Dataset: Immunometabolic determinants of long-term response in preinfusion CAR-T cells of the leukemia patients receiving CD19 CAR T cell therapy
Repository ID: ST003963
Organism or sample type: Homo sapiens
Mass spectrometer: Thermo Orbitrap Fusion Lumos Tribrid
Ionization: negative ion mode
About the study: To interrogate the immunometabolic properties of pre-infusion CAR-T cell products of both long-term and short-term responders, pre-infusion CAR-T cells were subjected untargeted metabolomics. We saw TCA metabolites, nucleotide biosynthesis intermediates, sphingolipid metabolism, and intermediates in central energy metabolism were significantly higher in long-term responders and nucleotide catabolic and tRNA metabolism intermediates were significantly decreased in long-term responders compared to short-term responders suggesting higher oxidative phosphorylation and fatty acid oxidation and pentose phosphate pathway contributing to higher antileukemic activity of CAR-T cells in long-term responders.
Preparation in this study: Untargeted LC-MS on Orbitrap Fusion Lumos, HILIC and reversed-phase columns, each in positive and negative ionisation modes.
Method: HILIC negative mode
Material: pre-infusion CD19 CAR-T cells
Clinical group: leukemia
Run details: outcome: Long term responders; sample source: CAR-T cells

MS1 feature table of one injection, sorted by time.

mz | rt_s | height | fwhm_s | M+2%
201.6829 | 173 | 7.6e4 | 7 | -
121.0295 | 173 | 2.9e5 | 2 | -
171.8476 | 173 | 3.5e4 | 39 | -
113.9942 | 174 | 8.0e4 | 6 | -
111.0200 | 174 | 2.9e5 | 42 | -
167.8515 | 174 | 6.7e4 | 41 | -
139.0640 | 174 | 2.8e4 | 98 | -
182.0093 | 175 | 2.7e4 | 183 | -
112.9889 | 175 | 1.6e5 | 16 | -
169.8496 | 175 | 1.0e5 | 42 | -
165.8943 | 175 | 3.3e4 | 35 | -
116.9342 | 176 | 2.9e5 | 5 | -
202.0486 | 176 | 6.8e4 | 4 | -
121.0295 | 177 | 3.0e5 | 4 | -
129.0557 | 177 | 2.4e5 | 4 | -
165.0192 | 177 | 1.6e5 | 136 | -
158.9456 | 177 | 4.8e4 | 15 | -
112.9894 | 178 | 1.6e5 | 4 | -
202.0612 | 178 | 2.0e5 | 5 | -
202.0451 | 178 | 5.8e4 | 3 | -
113.9941 | 180 | 7.3e4 | 2 | -
158.9460 | 182 | 3.9e4 | 7 | -
112.9991 | 182 | 2.6e5 | 14 | -
112.9823 | 182 | 6.6e4 | 13 | -
208.9345 | 184 | 4.7e4 | 106 | -
89.0244 | 184 | 2.8e5 | 12 | -
112.9811 | 185 | 5.8e4 | 5 | -
113.9943 | 185 | 7.1e4 | 8 | -
178.2915 | 185 | 3.6e4 | 7 | -
180.0339 | 185 | 2.9e4 | 35 | -
121.0295 | 187 | 3.0e5 | 9 | -
202.0611 | 187 | 1.8e5 | 3 | -
202.0534 | 187 | 5.9e4 | 11 | -
235.9536 | 187 | 5.1e4 | 24 | -
157.0619 | 188 | 2.7e4 | 32 | -
112.9890 | 188 | 1.4e5 | 4 | -
202.4735 | 188 | 1.1e5 | 9 | -
202.1023 | 188 | 1.0e5 | 3 | -
202.0963 | 189 | 1.5e5 | 37 | -
80.9182 | 189 | 3.3e4 | 4 | -
78.9205 | 189 | 2.8e4 | 11 | -
116.9343 | 189 | 2.7e5 | 4 | -
158.9457 | 189 | 4.3e4 | 9 | -
135.9499 | 189 | 4.2e4 | 5 | -
121.0295 | 190 | 3.0e5 | 6 | -
89.0244 | 191 | 3.0e5 | 6 | -
115.0401 | 192 | 3.0e5 | 2 | -
112.9811 | 192 | 5.0e4 | 3 | -
202.0379 | 193 | 4.9e4 | 6 | -
116.9343 | 193 | 2.6e5 | 6 | -
102.0098 | 193 | 8.4e4 | 185 | -
112.9913 | 193 | 7.1e4 | 12 | -
112.9928 | 193 | 2.8e4 | 12 | -
236.9532 | 193 | 2.8e4 | 31 | -
122.0840 | 194 | 1.5e5 | 5 | -
112.9891 | 194 | 1.3e5 | 24 | -
135.9501 | 194 | 3.8e4 | 8 | -
135.9480 | 194 | 2.9e4 | 6 | -
213.0148 | 194 | 2.6e4 | 35 | -
183.0367 | 196 | 2.7e4 | 58 | -
130.0591 | 196 | 2.7e4 | 30 | -
93.0094 | 196 | 2.7e5 | 19 | -
178.2921 | 196 | 4.1e4 | 4 | -
112.9991 | 197 | 2.9e5 | 8 | -
113.9942 | 197 | 6.1e4 | 9 | -
288.0237 | 197 | 2.6e4 | 13 | -
215.0145 | 197 | 1.4e5 | 191 | -
170.0458 | 197 | 2.6e4 | 83 | -
202.1058 | 199 | 7.1e4 | 6 | -
202.0361 | 199 | 3.2e4 | 4 | -
202.0533 | 200 | 6.4e4 | 3 | -
208.9838 | 200 | 4.0e4 | 216 | -
202.0252 | 200 | 3.7e4 | 4 | -
225.1128 | 200 | 2.6e4 | 80 | -
287.9790 | 201 | 1.2e5 | 27 | -
201.6825 | 201 | 7.4e4 | 20 | -
202.0452 | 201 | 5.9e4 | 6 | -
241.1080 | 201 | 5.6e4 | 104 | -
202.1157 | 201 | 3.6e4 | 12 | -
79.9573 | 201 | 3.1e4 | 98 | -
195.1389 | 201 | 3.0e4 | 74 | -
222.0767 | 201 | 2.9e4 | 90 | -
312.1721 | 201 | 2.7e4 | 88 | -
278.9871 | 201 | 3.7e4 | 90 | -
251.1481 | 203 | 3.8e4 | 95 | -
243.0062 | 203 | 3.1e4 | 29 | -
211.0976 | 203 | 2.8e4 | 172 | -
94.9806 | 204 | 2.8e5 | 21 | -
112.9822 | 204 | 4.3e4 | 4 | -
93.0346 | 204 | 3.0e4 | 80 | -
206.1548 | 204 | 2.9e4 | 183 | -
150.0019 | 204 | 2.7e4 | 177 | -
202.0993 | 204 | 1.2e5 | 4 | -
217.0117 | 204 | 5.2e4 | 187 | -
122.9757 | 205 | 2.5e5 | 78 | -
202.4741 | 205 | 8.9e4 | 15 | -
143.0358 | 205 | 6.9e4 | 32 | -
215.0512 | 205 | 3.9e4 | 176 | -
186.1135 | 206 | 5.3e4 | 90 | -
227.0923 | 206 | 3.3e4 | 105 | -
